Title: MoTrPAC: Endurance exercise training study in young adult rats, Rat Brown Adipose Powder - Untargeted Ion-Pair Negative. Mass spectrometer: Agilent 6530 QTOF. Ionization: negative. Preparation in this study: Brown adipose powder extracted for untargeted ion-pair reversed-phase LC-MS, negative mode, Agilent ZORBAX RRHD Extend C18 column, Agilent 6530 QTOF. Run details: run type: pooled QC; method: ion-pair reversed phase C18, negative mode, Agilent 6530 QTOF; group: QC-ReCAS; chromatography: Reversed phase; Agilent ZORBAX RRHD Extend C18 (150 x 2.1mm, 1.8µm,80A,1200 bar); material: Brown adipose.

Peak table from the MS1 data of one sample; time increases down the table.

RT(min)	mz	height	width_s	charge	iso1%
4.12	267.935	5.4e3	27	-	-
4.12	511.952	4.1e3	24	-	-
4.12	435.966	3.8e3	26	-	-
4.12	574.950	3.3e3	24	-	-
4.12	492.949	2.8e3	12	-	-
4.12	525.900	2.0e3	20	-	-
4.12	552.883	1.8e3	9	-	-
4.14	516.955	4.5e3	25	-	-
4.14	504.999	2.8e3	24	-	-
4.14	592.939	2.2e3	24	-	-
4.14	593.951	2.1e3	25	-	-
4.14	374.925	1.9e3	17	-	-
4.16	474.968	6.3e3	25	-	-
4.16	429.949	5.2e3	25	-	-
4.16	605.911	3.0e3	22	-	-
4.16	638.973	2.8e3	24	-	-
4.16	580.986	2.5e3	19	-	-
4.16	558.966	2.3e3	13	-	-
4.16	436.953	2.0e3	22	-	-
4.16	471.941	1.8e3	13	-	-
4.17	118.926	3.5e3	30	-	-
4.17	232.976	3.4e3	28	-	-
4.17	449.916	2.7e3	25	-	-
4.17	289.883	2.6e3	23	-	-
4.17	431.943	2.5e3	25	-	-
4.19	390.859	2.1e3	26	-	-
4.21	447.921	4.7e3	26	-	-
4.21	574.945	3.0e3	8	-	-
4.21	476.963	3.0e3	26	-	-
4.21	455.994	2.9e3	26	-	-
4.21	650.928	2.1e3	9	-	-
4.21	365.067	2.0e3	8	-	-
4.21	449.974	1.9e3	15	-	-
4.21	314.873	1.9e3	24	-	-
4.21	349.939	1.9e3	26	-	-
4.22	532.919	1.8e3	5	-	-
4.24	353.963	2.3e3	26	-	-
4.26	124.008	6.9e3	9	-	-
4.26	199.851	3.2e3	29	-	-
4.27	229.998	4.9e3	12	-	-
4.29	386.988	2.9e3	9	-	-
4.31	231.957	6.6e3	6	-	-
4.31	303.015	5.5e3	7	-	-
4.31	320.988	4.7e3	5	-	-
4.31	309.033	2.7e3	6	-	-
4.31	200.973	2.7e3	8	-	-
4.31	143.977	2.1e3	6	-	-
4.31	321.993	2.0e3	5	-	-
4.31	291.063	1.9e3	5	-	-
4.32	317.981	5.6e3	6	-	-
4.32	244.964	2.8e3	9	-	-
4.32	442.069	2.0e3	5	-	-
4.32	473.001	2.0e3	5	-	-
4.36	247.973	2.9e3	10	-	-
4.36	480.946	2.5e3	8	-	-
4.37	335.050	3.5e3	7	-	-
4.39	266.947	7.5e3	8	-	-
4.39	300.952	1.9e3	8	-	-
4.41	342.983	2.8e3	7	-	-
4.42	166.013	2.1e3	7	-	-
4.42	400.983	1.8e3	9	-	-
4.44	364.967	2.0e3	9	-	-
4.47	511.952	3.7e3	17	-	-
4.47	398.880	1.8e3	15	-	-
4.49	392.965	5.4e3	78	-	-
4.51	365.136	4.6e3	8	-	-
4.51	611.925	2.5e3	13	-	-
4.51	687.914	2.0e3	17	-	-
4.52	434.951	3.3e3	18	-	-
4.52	598.958	2.1e3	33	-	-
4.54	492.945	2.9e3	63	-	-
4.54	463.012	2.9e3	19	-	-
4.54	400.980	2.4e3	29	-	-
4.56	381.010	4.9e3	73	-	-
4.56	532.924	1.9e3	11	-	-
4.57	299.006	7.3e3	78	-	-
4.57	556.970	3.9e3	16	-	-
4.57	394.963	2.9e3	16	-	-
4.57	431.942	2.4e3	25	-	-
4.57	510.934	1.9e3	11	-	-
4.57	517.965	1.9e3	14	-	-
4.57	580.984	1.8e3	16	-	-
4.57	518.954	1.8e3	15	-	-
4.59	398.982	5.2e3	70	1	20
4.59	456.996	3.2e3	61	-	-
4.59	574.949	3.0e3	61	-	-
4.59	593.952	2.5e3	10	-	-
4.59	436.948	2.2e3	19	-	-
4.59	607.905	1.9e3	21	-	-
4.61	474.968	4.6e3	68	-	-
4.61	476.964	2.5e3	16	-	-
4.61	558.962	2.4e3	19	-	-
4.61	538.999	2.0e3	62	-	-
4.62	374.993	6.0e3	76	-	-
4.62	305.023	1.9e3	62	-	-
4.62	553.942	1.8e3	16	-	-
4.64	534.923	2.2e3	16	-	-
4.67	504.040	3.5e3	9	-	-
4.67	331.091	2.5e3	8	-	-
4.67	328.078	2.0e3	6	-	-
